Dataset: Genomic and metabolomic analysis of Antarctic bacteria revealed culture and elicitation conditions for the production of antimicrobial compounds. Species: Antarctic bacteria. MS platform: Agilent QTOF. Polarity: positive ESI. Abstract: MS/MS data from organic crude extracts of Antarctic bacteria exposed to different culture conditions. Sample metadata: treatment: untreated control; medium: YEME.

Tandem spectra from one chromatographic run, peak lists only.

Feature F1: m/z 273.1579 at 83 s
110.926 <1> 115.067 <1> 129.121 <1> 132.080 <2> 136.037 <3> 146.058 <5> 152.066 <1> 160.058 <5> 172.127 <5> 184.057 <1> 190.994 <5> 202.073 <2> 203.080 <14> 203.201 <2> 204.094 <2> 217.093 <1> 218.150 <2> 231.085 <3> 232.109 <3> 248.176 <2> 261.271 <1> 273.156 <100>

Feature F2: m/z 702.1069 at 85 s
210.990 <1> 213.160 <1> 299.163 <1> 329.156 <1> 334.953 <1> 388.146 <1> 401.923 <1> 411.189 <1> 426.981 <1> 428.010 <1> 429.171 <1> 438.961 <1> 472.017 <1> 477.017 <1> 488.007 <1> 519.788 <1> 530.015 <1> 539.000 <1> 546.993 <1> 578.197 <1> 585.289 <2> 642.057 <1> 643.063 <2> 652.080 <1> 665.062 <1> 673.964 <1> 685.092 <1> 687.088 <1> 702.107 <100>

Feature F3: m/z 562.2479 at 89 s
276.213 <1> 285.111 <3> 298.045 <4> 320.121 <7> 332.298 <1> 347.082 <1> 354.179 <2> 374.167 <5> 391.092 <1> 408.256 <2> 424.176 <3> 447.140 <3> 465.254 <2> 499.254 <3> 532.221 <1> 533.291 <2> 546.161 <2> 560.307 <1> 562.246 <100>

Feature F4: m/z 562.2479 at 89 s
138.048 <2> 140.067 <5> 203.063 <2> 219.003 <1> 226.075 <3> 237.063 <4> 280.174 <6> 283.043 <2> 294.032 <1> 299.091 <3> 309.106 <2> 326.060 <2> 326.118 <2> 332.090 <3> 342.168 <5> 359.024 <5> 400.088 <2> 402.206 <2> 415.181 <3> 446.189 <2> 472.188 <4> 487.098 <2> 500.165 <5> 515.170 <7> 532.285 <2> 545.242 <8> 546.281 <2> 547.316 <2> 559.844 <1> 562.249 <100>

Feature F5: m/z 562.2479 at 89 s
70.063 <9> 106.060 <16> 108.039 <9> 126.086 <26> 127.083 <18> 138.119 <30> 157.091 <11> 167.057 <12> 172.046 <10> 200.979 <9> 205.077 <9> 211.096 <10> 242.097 <9> 251.107 <16> 251.126 <8> 274.061 <11> 290.054 <7> 297.169 <12> 349.212 <7> 351.219 <8> 352.080 <8> 364.212 <13> 403.220 <16> 404.123 <7> 410.186 <9> 430.263 <9> 443.152 <8> 467.082 <11> 490.269 <15> 499.256 <7> 518.261 <20> 518.292 <13> 531.275 <7> 535.292 <9> 546.234 <15> 562.247 <100>

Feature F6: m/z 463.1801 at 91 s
87.095 <2> 125.059 <2> 140.066 <4> 146.044 <1> 152.053 <1> 154.115 <2> 156.075 <2> 188.138 <2> 191.056 <2> 216.019 <3> 216.999 <1> 252.164 <1> 266.074 <2> 281.136 <2> 297.115 <2> 300.053 <1> 319.157 <5> 319.205 <1> 334.135 <1> 337.059 <1> 338.212 <1> 345.175 <1> 353.164 <3> 363.132 <1> 366.239 <1> 373.108 <2> 377.189 <2> 381.112 <2> 404.082 <1> 415.133 <2> 418.991 <4> 420.078 <1> 432.098 <2> 448.171 <1> 448.230 <1> 463.180 <100>

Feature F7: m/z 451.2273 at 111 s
89.067 <48> 116.082 <53> 120.079 <38> 175.117 <47> 216.073 <26> 245.197 <35> 300.083 <50> 308.105 <57> 311.263 <100> 312.294 <51> 322.184 <52> 325.095 <82> 359.226 <54> 359.382 <20> 395.208 <74> 423.269 <30> 434.280 <12> 435.269 <66>

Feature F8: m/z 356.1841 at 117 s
83.082 <2> 130.027 <27> 171.991 <1> 172.954 <2> 172.979 <3> 245.130 <2> 257.234 <2> 292.089 <1> 297.163 <1> 312.145 <2> 312.195 <42> 313.198 <9> 314.200 <4> 321.200 <8> 328.134 <2> 329.194 <2> 339.204 <6> 341.329 <1> 356.187 <100>

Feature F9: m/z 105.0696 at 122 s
51.019 <7> 53.035 <13> 64.979 <9> 70.060 <12> 77.033 <100> 78.038 <6> 79.051 <26> 80.055 <14> 81.029 <3> 91.052 <3> 92.057 <9> 103.046 <21>

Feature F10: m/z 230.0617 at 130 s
57.069 <11> 58.062 <14> 69.073 <9> 115.054 <7> 159.128 <4> 172.020 <7> 197.078 <13> 202.027 <16> 204.130 <5> 205.070 <4> 205.118 <5> 230.062 <100>

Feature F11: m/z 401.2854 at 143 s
57.068 <8> 68.051 <9> 86.095 <16> 401.284 <100>

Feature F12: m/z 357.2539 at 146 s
57.073 <1> 99.088 <3> 149.094 <2> 175.113 <4> 177.128 <7> 181.139 <1> 211.208 <4> 218.157 <2> 233.191 <9> 234.202 <2> 245.131 <4> 259.177 <3> 297.194 <2> 301.191 <21> 302.190 <7> 357.254 <100>

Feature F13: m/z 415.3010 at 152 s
270.211 <3> 415.307 <100>

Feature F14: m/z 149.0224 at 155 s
55.055 <4> 89.062 <20> 93.033 <12> 121.032 <20> 149.025 <100>

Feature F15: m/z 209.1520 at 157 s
58.067 <6> 67.054 <7> 70.069 <3> 85.027 <9> 93.067 <4> 95.082 <3> 105.076 <1> 117.069 <3> 117.083 <1> 120.041 <3> 124.050 <24> 125.063 <9> 133.105 <4> 137.057 <4> 143.083 <1> 152.071 <2> 167.084 <4> 182.075 <2> 197.093 <2> 209.152 <100>

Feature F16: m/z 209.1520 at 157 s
60.055 <7> 67.056 <6> 68.996 <4> 69.071 <7> 77.035 <10> 84.083 <10> 85.026 <100> 93.072 <17> 95.049 <7> 98.033 <5> 109.029 <12> 117.057 <6> 124.054 <36> 125.051 <9> 137.057 <13> 141.049 <7> 165.068 <7> 177.073 <17> 179.080 <4>

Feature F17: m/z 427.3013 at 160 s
69.031 <3> 71.082 <3> 97.100 <8> 100.073 <2> 111.042 <11> 129.057 <5> 133.081 <4> 207.205 <11> 309.277 <3> 367.195 <3> 381.066 <4> 425.789 <2> 427.303 <100>

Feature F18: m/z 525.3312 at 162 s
57.073 <1> 89.058 <3> 111.119 <1> 133.090 <5> 177.107 <3> 253.165 <3> 327.201 <5> 383.947 <4> 386.349 <4> 453.281 <1> 471.335 <4> 509.401 <10> 510.387 <1> 511.382 <1> 525.334 <100>

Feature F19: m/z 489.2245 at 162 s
75.046 <8> 81.034 <17> 105.068 <100> 106.071 <7> 111.039 <13> 119.051 <25> 120.050 <6> 133.086 <13> 151.043 <6> 171.073 <14> 177.108 <4> 185.095 <3> 193.121 <3> 203.109 <3> 204.104 <5> 225.017 <10> 246.764 <3> 247.103 <11> 248.097 <5> 263.104 <7> 287.158 <4> 290.158 <6> 295.230 <8> 320.248 <4> 359.415 <2> 376.322 <8> 379.153 <8> 453.306 <13> 454.334 <5> 461.174 <10> 479.020 <5>

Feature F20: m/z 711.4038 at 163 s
165.013 <4> 176.036 <2> 246.015 <1> 255.150 <1> 258.184 <2> 288.987 <1> 377.216 <2> 417.215 <1> 459.242 <1> 539.490 <3> 542.314 <3> 543.312 <1> 559.519 <2> 690.101 <2> 711.405 <100>

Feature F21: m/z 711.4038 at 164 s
72.077 <7> 87.024 <5> 95.089 <3> 105.066 <6> 120.088 <3> 128.108 <5> 164.005 <4> 229.160 <3> 267.146 <4> 273.182 <3> 284.078 <2> 301.183 <4> 313.267 <5> 317.161 <8> 318.170 <3> 325.274 <3> 344.903 <3> 346.079 <4> 371.202 <2> 377.241 <3> 400.192 <4> 433.213 <5> 459.227 <2> 574.373 <3> 584.391 <5> 597.317 <2> 609.335 <5> 611.334 <6> 613.346 <4> 628.649 <2> 641.029 <9> 654.359 <4> 655.347 <10> 657.344 <4> 702.499 <3> 711.402 <100>

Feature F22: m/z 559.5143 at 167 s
193.202 <1> 559.518 <100>

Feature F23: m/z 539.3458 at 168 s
82.069 <1> 89.061 <2> 95.084 <3> 120.966 <2> 155.034 <1> 159.044 <1> 171.061 <1> 181.042 <1> 202.051 <1> 224.095 <2> 237.097 <1> 267.131 <5> 283.282 <2> 301.117 <13> 302.115 <2> 311.166 <1> 331.268 <1> 345.152 <1> 365.251 <1> 394.247 <1> 409.288 <16> 410.285 <7> 411.296 <2> 419.273 <1> 437.282 <6> 438.292 <2> 439.283 <1> 465.271 <4> 466.278 <4> 491.322 <3> 492.325 <1> 521.333 <6> 522.332 <6> 523.350 <2> 524.332 <1> 539.347 <100>

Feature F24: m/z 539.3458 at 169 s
105.069 <9> 105.091 <1> 106.068 <2> 131.083 <5> 133.091 <2> 164.890 <22> 205.140 <7> 258.154 <4> 282.281 <1> 283.281 <4> 300.314 <1> 328.209 <2> 498.366 <2> 506.374 <3> 521.264 <4> 523.312 <4> 523.421 <2> 524.308 <3> 524.407 <4> 539.345 <100>

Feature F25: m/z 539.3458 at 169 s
57.068 <12> 77.037 <5> 83.088 <4> 105.070 <46> 121.099 <3> 129.052 <11> 139.144 <4> 155.138 <3> 155.174 <5> 166.022 <3> 173.135 <6> 177.104 <9> 200.006 <6> 210.982 <6> 221.129 <3> 247.172 <6> 261.118 <5> 282.292 <9> 283.277 <8> 284.283 <7> 285.282 <3> 299.310 <11> 300.308 <7> 327.200 <6> 328.197 <4> 329.299 <6> 341.387 <2> 373.236 <2> 452.171 <3> 475.379 <4> 494.319 <3> 496.290 <10> 523.330 <12> 523.417 <10> 524.426 <3> 539.342 <100>

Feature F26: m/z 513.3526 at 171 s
311.257 <2> 455.323 <4> 513.349 <100>

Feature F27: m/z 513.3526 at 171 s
83.080 <2> 362.276 <4> 389.312 <14> 455.329 <22> 455.892 <1> 513.352 <100>

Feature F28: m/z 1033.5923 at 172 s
281.078 <4> 547.214 <3> 787.434 <2> 886.508 <5> 931.453 <1> 939.662 <2> 1025.689 <5> 1033.591 <100>

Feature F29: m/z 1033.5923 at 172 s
194.120 <3> 198.074 <6> 454.306 <2> 566.043 <2> 684.327 <2> 811.421 <2> 872.510 <4> 897.493 <2> 957.478 <3> 989.424 <2> 990.441 <3> 997.550 <2> 1018.629 <1> 1029.051 <1> 1031.915 <2> 1033.595 <100>

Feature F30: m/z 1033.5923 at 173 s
71.083 <8> 146.910 <4> 267.124 <9> 283.968 <5> 355.317 <8> 366.136 <3> 369.206 <4> 388.173 <5> 431.140 <6> 490.917 <10> 503.195 <4> 504.326 <5> 521.354 <6> 546.340 <8> 547.332 <5> 561.238 <3> 605.263 <4> 628.251 <5> 659.483 <7> 705.519 <3> 724.375 <11> 765.313 <7> 765.556 <6> 801.445 <3> 840.516 <4> 886.526 <8> 887.513 <4> 920.542 <4> 930.597 <11> 947.512 <9> 978.628 <10> 990.564 <5> 1013.945 <5> 1015.607 <5> 1026.956 <3> 1033.596 <100>

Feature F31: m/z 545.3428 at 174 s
81.032 <2> 110.104 <1> 199.000 <1> 217.154 <2> 219.148 <1> 231.207 <3> 262.146 <2> 289.102 <1> 425.298 <2> 503.357 <1> 510.474 <1> 520.040 <1> 542.305 <1> 545.345 <100>

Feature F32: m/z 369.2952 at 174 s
368.086 <3> 368.269 <4> 369.233 <18> 369.297 <100> 369.423 <15> 369.744 <6>

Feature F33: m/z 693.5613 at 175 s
58.062 <1> 72.079 <1> 160.071 <1> 259.121 <2> 276.134 <1> 321.236 <1> 366.298 <3> 366.669 <1> 409.294 <1> 510.210 <2> 689.275 <1> 693.562 <100>

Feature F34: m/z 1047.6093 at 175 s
422.172 <1> 776.353 <1> 793.325 <1> 900.536 <1> 1042.359 <1> 1042.631 <1> 1044.180 <1> 1047.611 <100>

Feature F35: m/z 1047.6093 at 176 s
257.093 <1> 607.300 <2> 633.145 <3> 705.156 <2> 739.478 <1> 943.533 <2> 1031.181 <1> 1042.594 <1> 1042.761 <1> 1047.612 <100>

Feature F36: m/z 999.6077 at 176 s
223.067 <7> 339.225 <6> 519.164 <4> 645.523 <5> 747.596 <5> 853.552 <4> 949.360 <1> 991.146 <5> 995.487 <2> 999.616 <100>

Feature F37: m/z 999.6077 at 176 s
242.013 <9> 315.217 <5> 327.701 <7> 355.068 <10> 371.095 <11> 607.426 <2> 651.162 <5> 669.250 <2> 671.023 <5> 694.593 <5> 825.898 <3> 852.532 <2> 853.522 <3> 929.036 <6> 983.013 <4> 987.145 <3> 996.786 <3> 999.615 <100>

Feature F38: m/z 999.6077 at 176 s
59.060 <7> 137.041 <4> 157.072 <3> 163.108 <6> 213.056 <8> 260.172 <5> 271.151 <3> 295.105 <3> 322.160 <5> 325.109 <3> 341.015 <9> 342.015 <4> 355.060 <6> 388.186 <9> 430.093 <6> 513.333 <8> 549.261 <5> 565.030 <5> 572.336 <6> 599.328 <7> 602.289 <2> 630.453 <3> 679.880 <4> 687.188 <3> 704.546 <3> 722.333 <7> 724.389 <2> 739.476 <7> 747.482 <3> 826.019 <8> 848.670 <2> 871.587 <5> 884.498 <5> 946.333 <6> 956.563 <10> 999.614 <100>

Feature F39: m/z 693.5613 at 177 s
677.423 <1> 693.566 <100>

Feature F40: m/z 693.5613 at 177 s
330.234 <1> 693.565 <100>
